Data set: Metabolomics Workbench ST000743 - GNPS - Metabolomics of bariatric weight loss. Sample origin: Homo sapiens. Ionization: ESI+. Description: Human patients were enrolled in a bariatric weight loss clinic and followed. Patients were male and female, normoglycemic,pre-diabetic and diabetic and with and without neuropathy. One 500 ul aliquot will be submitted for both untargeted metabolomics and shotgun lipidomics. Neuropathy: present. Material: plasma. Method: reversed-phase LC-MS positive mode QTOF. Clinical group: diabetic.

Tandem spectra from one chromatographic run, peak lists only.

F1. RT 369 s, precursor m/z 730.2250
184.0731 [100]
185.0770 [12]
712.5842 [5]

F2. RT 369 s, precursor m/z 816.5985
184.0728 [19]
758.5697 [100]
816.5931 [77]

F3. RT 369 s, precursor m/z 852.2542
184.0733 [8]
281.0515 [6]
283.0494 [4]
298.0795 [2]
341.0124 [4]
343.0289 [5]
355.0709 [23]
356.0749 [12]
357.0648 [11]
371.1045 [13]
372.0948 [4]
373.1065 [7]
415.0281 [3]
429.0870 [4]
431.0815 [9]
445.1376 [4]
447.1258 [11]
521.1639 [3]
794.5341 [3]
794.5667 [24]
817.2244 [8]
852.2429 [100]

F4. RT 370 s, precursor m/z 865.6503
184.0726 [11]
782.5630 [100]
806.5698 [5]
807.5754 [65]

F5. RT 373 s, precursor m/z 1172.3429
184.0724 [9]
745.4785 [7]
758.5721 [24]
758.5998 [8]
780.5386 [20]
780.5599 [13]
782.5290 [7]
782.5647 [62]
782.5957 [4]
782.6072 [8]
804.5537 [100]
805.5533 [7]
1172.3510 [49]

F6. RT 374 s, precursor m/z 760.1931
124.9999 [6]
184.0731 [100]
185.0761 [33]
186.0777 [9]

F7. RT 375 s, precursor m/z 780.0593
146.9816 [6]
184.0730 [45]
185.0750 [5]
575.4994 [10]
597.4846 [46]
721.4805 [62]
758.5699 [68]
759.5712 [100]
760.5770 [49]

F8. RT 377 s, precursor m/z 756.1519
184.0732 [100]
185.0741 [5]

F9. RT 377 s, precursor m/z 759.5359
86.0975 [5]
124.9997 [11]
184.0723 [100]
184.8564 [5]
184.9613 [6]
185.0745 [40]
497.3439 [5]
757.1520 [20]

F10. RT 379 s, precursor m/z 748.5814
184.0723 [30]
185.0756 [7]
203.1795 [5]
359.2572 [7]
361.2740 [100]
388.2618 [64]
390.2777 [4]
484.2847 [9]
607.5056 [63]
730.5190 [6]

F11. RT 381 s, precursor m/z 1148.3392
184.0746 [12]
597.4799 [7]
721.4849 [10]
758.5701 [86]
759.5705 [10]
759.6022 [5]
780.5535 [100]
781.5269 [5]
808.5882 [20]
1148.3389 [64]

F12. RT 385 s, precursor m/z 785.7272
86.0971 [4]
124.9994 [10]
184.0720 [100]
184.9612 [5]
185.0742 [40]
783.0839 [19]

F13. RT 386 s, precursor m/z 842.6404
184.0727 [10]
784.5862 [100]
842.6390 [22]

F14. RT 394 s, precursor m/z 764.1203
579.5336 [100]
705.4805 [25]

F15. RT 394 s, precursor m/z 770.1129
184.0728 [100]
185.0761 [20]
186.0773 [5]

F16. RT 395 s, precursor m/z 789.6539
184.0727 [71]
185.0772 [5]
186.0781 [4]
605.4906 [5]
606.4926 [20]
729.4822 [12]
730.4877 [91]
731.6070 [100]
772.5880 [18]
784.5818 [22]

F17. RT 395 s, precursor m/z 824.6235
184.0725 [26]
766.5742 [100]

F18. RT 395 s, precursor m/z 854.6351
184.0720 [10]
767.5811 [5]
796.5817 [100]
854.6329 [50]

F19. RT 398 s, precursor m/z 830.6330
184.0741 [17]
647.5055 [5]
771.4902 [7]
772.5849 [100]

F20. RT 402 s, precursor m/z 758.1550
184.0732 [100]
185.0759 [6]

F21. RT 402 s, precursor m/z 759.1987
184.0727 [100]
185.0756 [17]

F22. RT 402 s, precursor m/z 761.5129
86.0975 [4]
124.9999 [10]
184.0725 [100]
184.8564 [5]
184.9619 [6]
185.0748 [39]
497.3428 [5]
759.1610 [19]

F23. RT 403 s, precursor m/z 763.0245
124.9998 [4]
184.0730 [100]
185.0760 [36]
186.0773 [16]

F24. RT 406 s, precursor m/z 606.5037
239.1526 [5]
243.2117 [8]
261.2235 [8]
309.2422 [6]
311.2578 [70]
335.2582 [19]
337.2760 [11]
571.4705 [50]
589.4834 [38]
606.5113 [100]

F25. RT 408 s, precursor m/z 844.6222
184.0727 [12]
786.6019 [100]

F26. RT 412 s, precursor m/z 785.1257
184.0729 [100]
185.0768 [11]
783.0746 [5]
783.5706 [5]

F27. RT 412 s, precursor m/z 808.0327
86.1009 [4]
146.9831 [7]
184.0725 [81]
185.0758 [7]
603.5359 [22]
625.5151 [79]
749.5040 [83]
786.6003 [79]
787.6058 [100]
788.6114 [44]

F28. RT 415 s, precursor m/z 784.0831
184.0729 [100]
185.0762 [6]

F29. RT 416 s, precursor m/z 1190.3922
184.0734 [4]
749.5103 [4]
786.5977 [76]
787.6027 [8]
808.5787 [100]
809.5830 [6]
1190.3827 [47]

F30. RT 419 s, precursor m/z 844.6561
184.0730 [10]
786.6002 [100]
844.6520 [23]

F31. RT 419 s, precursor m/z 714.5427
280.3049 [2]
293.2857 [2]
337.2742 [40]
378.2768 [21]
441.3255 [4]
551.4869 [2]
551.5156 [4]
573.5269 [13]
714.5488 [100]

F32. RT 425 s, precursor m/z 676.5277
184.0712 [3]
239.2339 [1]
264.2694 [2]
266.2821 [1]
279.2716 [2]
285.2367 [7]
313.2746 [30]
339.2843 [2]
364.2583 [17]
392.2941 [5]
436.2794 [3]
535.5110 [7]
535.5267 [3]
575.5277 [2]
597.2498 [1]
616.1812 [13]
658.5221 [4]
676.5281 [100]

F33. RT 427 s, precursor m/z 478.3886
88.1125 [84]
337.2695 [12]
478.3833 [100]

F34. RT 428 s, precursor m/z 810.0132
184.0724 [100]
626.5117 [4]
750.5100 [4]
750.5563 [5]
784.5853 [4]

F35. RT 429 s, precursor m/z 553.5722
252.2673 [5]
253.2712 [4]
264.2687 [44]
265.2717 [47]
282.2785 [6]
283.2825 [7]
517.5179 [14]
535.5284 [100]

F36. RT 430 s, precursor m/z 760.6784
125.0000 [5]
184.0732 [100]
185.0761 [34]
742.6323 [13]
758.2178 [6]

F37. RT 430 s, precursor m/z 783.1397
125.0006 [5]
184.0730 [100]
185.0782 [12]
598.5535 [8]
599.5597 [32]
600.5580 [17]
722.5529 [12]
723.5493 [33]
723.5795 [7]
724.4981 [7]
724.5438 [24]
724.5828 [15]
725.5178 [4]
762.6258 [10]
763.6198 [10]
780.0898 [7]
781.0599 [7]
781.6212 [43]

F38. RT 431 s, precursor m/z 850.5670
184.0741 [61]
762.6044 [14]
763.6065 [100]
768.5923 [4]
790.4984 [9]
791.4989 [18]
792.6013 [5]
847.8820 [4]
850.5579 [48]

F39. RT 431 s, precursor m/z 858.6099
184.0735 [12]
800.6178 [100]
858.6004 [79]

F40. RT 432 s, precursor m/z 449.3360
59.0624 [45]
399.2921 [4]
449.3369 [100]

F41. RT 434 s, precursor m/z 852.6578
184.0728 [13]
794.5952 [100]

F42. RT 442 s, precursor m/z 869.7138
184.0733 [13]
811.5964 [9]
811.6694 [100]
869.7116 [26]

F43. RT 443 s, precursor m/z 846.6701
184.0728 [10]
788.6164 [100]
846.6592 [37]

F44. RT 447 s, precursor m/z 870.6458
184.0735 [7]
687.5639 [4]
811.5668 [15]
812.6199 [71]
870.6380 [100]

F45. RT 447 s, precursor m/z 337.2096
59.0627 [100]
279.1489 [4]
337.2134 [65]

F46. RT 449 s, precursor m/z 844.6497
184.0730 [10]
682.6310 [8]
785.5430 [10]
786.6016 [100]
844.6391 [72]

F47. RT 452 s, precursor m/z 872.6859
184.0739 [11]
814.6354 [100]

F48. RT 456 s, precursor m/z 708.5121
495.2655 [8]
551.3295 [13]
607.3911 [17]
663.4510 [45]
708.5093 [100]

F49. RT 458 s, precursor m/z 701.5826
59.0615 [11]
184.0712 [11]
303.2271 [2]
338.2769 [2]
441.3232 [3]
524.4542 [2]
524.4833 [5]
538.4844 [2]
641.5201 [5]
655.5812 [2]
683.5921 [10]
699.1735 [3]
699.3657 [2]
701.5806 [100]

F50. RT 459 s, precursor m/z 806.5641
184.0730 [11]
623.4824 [2]
623.5123 [2]
747.4940 [3]
747.6109 [3]
748.6155 [43]
806.5700 [100]

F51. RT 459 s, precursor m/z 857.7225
184.0729 [16]
799.6676 [100]

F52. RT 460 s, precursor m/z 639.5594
247.2397 [4]
337.2766 [10]
338.2755 [17]
339.2838 [27]
340.2900 [33]
341.2970 [26]
342.2985 [14]
602.5249 [8]
603.5275 [5]
604.5315 [89]
622.5368 [31]
639.5648 [100]

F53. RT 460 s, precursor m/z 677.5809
59.0629 [19]
380.2964 [3]
579.5365 [23]
579.5688 [3]
617.1778 [10]
677.5878 [100]

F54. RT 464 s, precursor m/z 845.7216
184.0727 [15]
787.6675 [100]
845.7213 [21]

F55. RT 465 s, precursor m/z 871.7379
184.0723 [14]
813.6825 [100]
871.7328 [19]

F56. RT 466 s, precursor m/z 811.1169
184.0728 [31]
626.5844 [12]
627.5880 [64]
628.5906 [21]
750.5687 [7]
751.5804 [100]
752.5825 [38]
787.6730 [4]

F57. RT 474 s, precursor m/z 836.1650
652.5981 [67]
653.6025 [54]
776.5904 [82]
777.5944 [100]
836.1680 [8]

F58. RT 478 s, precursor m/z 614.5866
313.2739 [12]
314.2758 [20]
315.2804 [13]
339.2908 [10]
340.2935 [18]
341.2953 [12]
579.5261 [100]
597.5453 [5]

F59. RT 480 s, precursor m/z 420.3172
71.0835 [13]
149.0241 [19]
162.9469 [100]
240.0272 [33]
264.2644 [9]
293.1801 [18]
313.0034 [56]
325.0367 [19]
354.3656 [40]
385.3450 [73]
403.3575 [32]
411.3054 [48]
411.3154 [41]

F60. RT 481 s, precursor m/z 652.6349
59.0619 [8]
263.2439 [3]
337.2686 [1]
337.2904 [1]
353.2755 [3]
355.2865 [22]
379.2844 [19]
381.2931 [2]
407.3205 [9]
547.4812 [10]
575.5039 [14]
576.5837 [2]
616.5974 [2]
617.5440 [1]
617.5699 [2]
617.5914 [1]
634.6063 [8]
635.3800 [1]
635.4370 [1]
643.5310 [3]
652.6349 [100]

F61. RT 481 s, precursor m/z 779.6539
59.0623 [7]
184.0732 [5]
321.2139 [13]
430.3452 [3]
596.4738 [5]
659.4858 [24]
659.5219 [2]
714.5711 [6]
719.4657 [7]
719.5032 [28]
719.5378 [25]
744.6368 [18]
744.6707 [4]
779.6511 [100]

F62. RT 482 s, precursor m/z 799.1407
184.0736 [100]
391.2710 [25]
600.6000 [9]
618.6016 [6]
618.6228 [16]
780.6617 [61]
781.6477 [14]
781.6765 [11]
799.1418 [27]

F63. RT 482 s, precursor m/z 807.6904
184.0738 [2]
618.6133 [1]
624.4987 [1]
624.5380 [1]
624.5751 [2]
624.6334 [5]
748.5237 [2]
748.6204 [16]
807.6938 [100]
